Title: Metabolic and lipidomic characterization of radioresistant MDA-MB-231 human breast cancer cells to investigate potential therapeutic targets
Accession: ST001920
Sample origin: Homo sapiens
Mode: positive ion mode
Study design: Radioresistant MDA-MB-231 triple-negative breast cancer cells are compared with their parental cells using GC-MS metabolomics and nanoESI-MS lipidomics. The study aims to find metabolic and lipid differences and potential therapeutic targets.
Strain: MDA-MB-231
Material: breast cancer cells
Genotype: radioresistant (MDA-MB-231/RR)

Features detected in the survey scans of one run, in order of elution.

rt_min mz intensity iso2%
1.57 758.0 2.6e4 -
1.57 809.5 2.4e4 -
1.57 825.2 2.3e4 -
1.57 484.9 2.1e4 -
1.57 758.9 4.1e4 -
1.57 585.9 2.5e4 -
1.57 616.2 2.2e4 -
1.57 596.8 2.1e4 -
1.57 895.5 3.4e4 -
1.57 833.6 3.0e4 -
1.57 777.0 2.9e4 -
1.57 596.2 2.7e4 -
1.57 836.2 2.2e4 -
1.57 827.9 2.2e4 -
1.58 592.7 4.0e4 -
1.58 577.6 3.0e4 -
1.58 676.7 2.3e4 -
1.58 795.9 2.3e4 -
1.58 596.9 2.1e4 -
1.58 774.2 2.0e4 -
1.58 564.1 2.7e4 -
1.58 579.8 2.4e4 -
1.58 687.1 2.3e4 -
1.58 831.5 2.2e4 -
1.58 640.9 2.2e4 -
1.58 642.5 2.0e4 -
1.58 794.3 2.0e4 -
1.58 1046.6 2.5e4 -
1.58 774.7 3.5e4 -
1.58 785.5 3.2e4 -
1.58 703.5 3.1e4 -
1.58 687.6 2.4e4 -
1.58 782.9 2.3e4 -
1.58 583.1 2.3e4 -
1.58 639.2 2.2e4 -
1.58 841.0 2.0e4 -
1.59 1035.9 3.2e4 -
1.59 1056.6 2.0e4 -
1.59 642.9 2.0e4 -
1.59 720.6 3.5e4 -
1.59 593.5 3.4e4 -
1.59 508.7 3.4e4 -
1.59 614.8 3.1e4 -
1.59 773.1 2.6e4 -
1.59 735.4 2.2e4 -
1.59 1042.6 2.1e4 -
1.59 1007.5 2.1e4 -
1.59 537.1 2.1e4 -
1.59 623.8 2.0e4 -
1.59 895.1 2.1e4 -
1.59 565.0 2.1e4 -
1.59 630.8 2.7e4 -
1.59 623.1 2.4e4 -
1.59 627.9 2.2e4 -
1.59 595.8 3.1e4 -
1.59 896.4 2.6e4 -
1.59 769.5 2.2e4 -
1.59 670.5 2.2e4 -
1.59 794.4 2.0e4 -
1.60 508.6 4.0e4 -
1.60 775.4 3.3e4 -
1.60 684.2 3.0e4 -
1.60 762.9 2.9e4 -
1.60 834.2 2.7e4 -
1.60 641.2 2.7e4 -
1.60 824.2 2.6e4 -
1.60 811.2 2.1e4 -
1.60 817.5 4.2e4 -
1.60 627.0 4.0e4 -
1.60 576.8 3.6e4 -
1.60 820.6 3.2e4 -
1.60 1037.4 2.2e4 -
1.60 1041.8 2.1e4 -
1.60 895.7 3.2e4 -
1.60 611.6 3.0e4 -
1.60 790.2 2.8e4 -
1.60 626.6 2.6e4 -
1.60 1037.0 2.6e4 -
1.60 1033.2 2.3e4 -
1.60 830.0 2.3e4 -
1.60 1055.7 2.1e4 -
1.60 817.6 4.5e4 -
1.60 823.5 2.1e4 -
1.60 1026.7 2.0e4 -
1.60 814.0 2.0e4 -
1.60 790.4 3.8e4 -
1.60 831.9 3.7e4 -
1.60 808.5 3.2e4 -
1.60 612.9 3.0e4 -
1.60 1044.4 2.7e4 -
1.60 532.4 2.6e4 -
1.61 720.0 3.3e4 -
1.61 585.1 3.2e4 -
1.61 1036.9 3.0e4 -
1.61 1169.4 2.3e4 -
1.61 1043.6 2.1e4 -
1.61 782.7 2.5e4 -
1.61 796.5 2.5e4 -
1.61 776.1 2.4e4 -
1.61 823.4 2.4e4 -
1.61 606.4 2.4e4 -
1.61 834.8 2.3e4 -
1.61 591.0 2.2e4 -
1.61 576.2 3.9e4 -
1.61 592.2 3.1e4 -
1.61 896.2 2.7e4 -
1.61 1039.3 2.6e4 -
1.61 677.0 2.0e4 -
1.61 670.9 2.0e4 -
1.61 772.5 3.0e4 -
1.61 748.4 2.8e4 -
1.61 744.5 2.2e4 -
1.61 837.2 2.0e4 -
1.61 818.2 3.8e4 -
1.61 752.6 2.1e4 -
1.62 834.5 3.4e4 -
1.62 766.4 2.5e4 -
1.62 628.8 2.0e4 -
1.62 611.1 4.2e4 -
1.62 578.8 4.0e4 -
1.62 721.4 3.2e4 -
1.62 794.4 2.6e4 -
1.62 564.9 2.5e4 -
1.62 640.8 2.4e4 -
1.62 592.9 4.4e4 -
1.62 623.1 3.1e4 -
1.62 531.9 2.8e4 -
1.62 896.7 2.5e4 -
1.62 1033.7 2.3e4 -
1.62 522.7 2.1e4 -
1.62 785.7 3.5e4 -
1.62 896.9 2.9e4 -
1.62 822.8 2.8e4 -
1.62 809.4 2.5e4 -
1.62 775.6 2.4e4 -
1.62 797.7 2.4e4 -
1.62 776.7 2.2e4 -
1.63 985.8 3.4e4 -
1.63 750.4 2.7e4 -
1.63 776.2 2.5e4 -
1.63 1038.2 2.3e4 -
1.63 799.4 2.3e4 -
1.63 796.9 2.1e4 -
1.63 1014.5 3.5e4 -
1.63 734.4 3.0e4 -
1.63 733.7 2.7e4 -
1.63 584.8 2.4e4 -
1.63 615.3 2.0e4 -
1.63 562.7 2.0e4 -
1.63 706.5 2.7e4 -
1.63 833.6 2.4e4 -
1.63 591.6 2.3e4 -
1.63 1038.5 2.2e4 -
1.63 1036.6 2.5e4 -
1.63 671.1 2.5e4 -
1.63 632.9 2.3e4 -
1.63 1072.0 2.2e4 -
1.63 613.0 2.2e4 -
1.63 583.0 2.1e4 -
1.63 920.8 2.0e4 -
1.63 578.0 4.0e4 -
1.63 746.5 3.4e4 -
1.63 762.6 3.0e4 -
1.63 833.8 2.7e4 -
1.63 508.9 2.5e4 -
1.63 575.6 2.3e4 -
1.63 830.9 2.3e4 -
1.64 785.1 3.8e4 -
1.64 576.4 3.1e4 -
1.64 686.2 2.9e4 -
1.64 687.8 2.1e4 -
1.64 986.3 2.7e4 -
1.64 675.9 2.6e4 -
1.64 772.7 2.3e4 -
1.64 686.9 2.2e4 -
1.64 613.9 2.0e4 -
1.64 758.3 4.0e4 -
1.64 768.4 3.4e4 -
1.64 816.7 3.0e4 -
1.64 598.6 2.3e4 -
1.64 780.5 2.1e4 -
1.64 758.6 4.1e4 -
1.64 782.5 3.2e4 -
1.64 624.7 2.8e4 -
1.64 748.2 2.6e4 -
1.64 774.0 2.4e4 -
1.64 778.3 2.4e4 -
1.64 641.6 2.4e4 -
1.64 485.0 2.3e4 -
1.64 825.2 2.3e4 -
1.64 825.9 2.2e4 -
1.64 805.5 2.6e4 -
1.64 894.8 2.4e4 -
1.64 1072.2 2.3e4 -
1.65 607.7 3.2e4 -
1.65 734.9 2.2e4 -
1.65 606.7 2.1e4 -
1.65 777.8 2.0e4 -
1.65 817.8 4.2e4 -
1.65 808.6 2.9e4 -
1.65 616.7 2.4e4 -
1.65 1058.6 2.1e4 -
1.65 836.5 2.1e4 -
1.65 957.9 2.1e4 -
1.65 580.5 2.1e4 -
1.65 759.0 3.6e4 -
1.65 762.5 3.0e4 -
1.65 783.5 2.8e4 -
1.65 607.7 2.4e4 -
1.65 628.1 2.2e4 -
1.65 625.4 2.0e4 -
1.65 813.5 2.0e4 -
1.65 804.6 3.8e4 -
1.65 623.4 2.3e4 -
1.65 730.6 2.2e4 -
1.65 985.3 3.9e4 -
1.65 1036.1 2.9e4 -
1.65 784.3 2.8e4 -
1.65 772.5 2.3e4 -
1.65 522.9 2.2e4 -
1.65 615.6 2.2e4 -
1.65 790.3 2.1e4 -
1.65 629.0 2.0e4 -
1.66 762.1 4.0e4 -
1.66 734.5 3.1e4 -
1.66 810.5 2.5e4 -
1.66 834.2 2.3e4 -
1.66 1169.5 2.2e4 -
1.66 943.9 2.1e4 -
1.66 826.2 2.1e4 -
1.66 762.5 3.6e4 -
1.66 796.6 2.2e4 -
1.66 894.5 2.1e4 -
1.66 563.4 3.6e4 -
1.66 615.1 3.5e4 -
1.66 817.8 2.8e4 -
1.66 806.6 2.5e4 -
1.66 1035.3 2.5e4 -
1.66 789.5 3.6e4 -
1.66 1168.4 2.8e4 -
1.66 774.1 2.3e4 -
1.66 1006.8 2.2e4 -
1.66 779.5 2.1e4 -
1.66 1029.4 2.1e4 -
1.66 578.0 3.2e4 -
1.66 612.1 3.0e4 -
1.66 576.2 2.7e4 -
1.66 821.3 2.6e4 -
1.66 811.6 2.3e4 -
1.67 607.9 3.4e4 -
1.67 835.9 2.4e4 -
1.67 676.4 2.1e4 -
1.67 798.7 3.2e4 -
1.67 607.0 2.4e4 -
1.67 806.0 2.2e4 -
1.67 827.2 2.1e4 -
1.67 818.2 3.3e4 -
1.67 684.0 2.6e4 -
1.67 706.5 2.3e4 -
1.67 566.8 2.2e4 -
1.67 820.1 4.3e4 -
1.67 1036.2 3.8e4 -
1.67 1070.8 2.3e4 -
1.67 533.2 2.2e4 -
1.68 607.4 2.7e4 -
1.68 596.8 2.3e4 -
1.68 596.6 2.2e4 -
1.68 823.9 2.1e4 -
1.68 703.5 3.6e4 -
1.68 615.1 3.6e4 -
1.68 1008.8 3.4e4 -
1.68 796.7 2.8e4 -
1.68 750.6 2.4e4 -
1.68 747.6 2.4e4 -
1.68 770.4 2.3e4 -
1.68 789.4 4.2e4 -
1.68 733.5 3.6e4 -
1.68 809.7 2.4e4 -
1.68 1038.3 2.0e4 -
1.68 610.0 4.2e4 -
1.68 805.6 2.8e4 -
1.68 614.1 2.4e4 -
1.68 612.9 2.3e4 -
1.68 1038.7 2.2e4 -
1.68 592.8 4.3e4 -
1.68 785.4 3.6e4 -
1.68 833.2 2.9e4 -
1.68 1034.5 2.8e4 -
1.68 1033.7 2.3e4 -
1.68 783.9 2.2e4 -
1.68 639.4 2.2e4 -
1.68 896.4 2.1e4 -
1.69 825.1 2.8e4 -
1.69 580.1 2.5e4 -
1.69 730.5 2.0e4 -
1.69 583.1 2.0e4 -
1.69 774.6 3.5e4 -
1.69 734.5 3.4e4 -
1.69 592.3 3.4e4 -
1.69 780.5 2.1e4 -
1.69 594.1 3.6e4 -
1.69 778.6 3.5e4 -
1.69 719.4 2.6e4 -
1.69 687.5 2.4e4 -
1.69 627.4 2.4e4 -
1.69 984.7 2.2e4 -
1.69 1037.9 2.1e4 -
1.69 612.9 3.2e4 -
1.69 485.0 2.2e4 -
1.69 706.4 2.2e4 -
1.69 791.5 2.1e4 -
1.69 677.2 2.0e4 -
1.70 590.5 2.6e4 -
1.70 704.5 2.6e4 -
1.70 580.1 2.4e4 -
1.70 565.1 2.2e4 -
1.70 687.3 2.1e4 -
1.70 1037.5 2.1e4 -
1.70 814.8 3.8e4 -
1.70 799.2 2.8e4 -
1.70 840.2 2.7e4 -
1.70 614.6 2.6e4 -
1.70 719.7 2.3e4 -
1.70 805.1 3.6e4 -
1.70 609.8 3.3e4 -
1.70 777.0 2.5e4 -
1.70 811.4 2.4e4 -
1.70 522.6 2.2e4 -
1.70 606.5 2.2e4 -
1.70 536.9 2.1e4 -
1.70 768.5 3.1e4 -
1.70 580.7 2.3e4 -
1.70 532.1 3.8e4 -
1.70 522.3 2.8e4 -
1.70 624.5 2.7e4 -
1.70 504.6 2.7e4 -
1.70 822.5 2.7e4 -
1.70 831.0 2.2e4 -
1.70 1168.1 2.2e4 -
1.70 537.2 2.1e4 -
1.71 758.6 4.1e4 -
1.71 594.2 3.9e4 -
1.71 985.2 3.7e4 -
1.71 762.5 3.3e4 -
1.71 532.4 2.9e4 -
1.71 769.4 2.5e4 -
1.71 772.9 2.3e4 -
1.71 707.6 2.1e4 -
1.71 640.1 2.0e4 -
1.71 585.3 3.6e4 -
1.71 895.7 3.3e4 -
1.71 748.4 2.5e4 -
1.71 806.1 2.5e4 -
1.71 808.8 2.1e4 -
1.71 813.3 2.1e4 -
1.71 681.0 2.1e4 -
1.71 640.1 2.0e4 -
1.71 577.5 2.8e4 -
1.71 590.9 2.4e4 -
1.71 835.3 2.3e4 -
1.71 1168.4 2.1e4 -
1.71 625.7 2.0e4 -
1.72 508.6 3.9e4 -
1.72 785.8 3.8e4 -
1.72 985.5 3.3e4 -
1.72 792.4 3.0e4 -
1.72 1034.9 2.5e4 -
1.72 640.6 2.4e4 -
1.72 484.6 2.0e4 -
1.72 816.9 3.7e4 -
1.72 768.3 2.5e4 -
1.72 1040.2 2.1e4 -
1.72 1014.2 3.7e4 -
1.72 592.5 3.3e4 -
1.72 821.5 2.8e4 -
1.72 631.0 2.2e4 -
1.72 1041.8 2.1e4 -
1.72 719.0 2.1e4 -
1.72 703.4 3.7e4 -
1.72 732.2 2.9e4 -
1.72 590.8 2.6e4 -
1.72 617.2 2.3e4 -
1.72 781.3 2.2e4 -
1.72 1020.1 2.2e4 -
1.72 824.7 2.1e4 -
1.72 615.3 2.0e4 -
1.72 815.1 3.7e4 -
1.72 627.0 3.0e4 -
1.72 815.8 2.7e4 -
1.72 581.1 2.4e4 -
1.72 1033.1 2.3e4 -
1.72 639.4 2.1e4 -
1.72 823.3 2.1e4 -
1.72 796.0 2.0e4 -
1.72 622.1 2.0e4 -
1.73 721.0 3.7e4 -
1.73 746.7 2.9e4 -
1.73 688.1 2.2e4 -
1.73 794.5 2.1e4 -
1.73 641.4 2.0e4 -
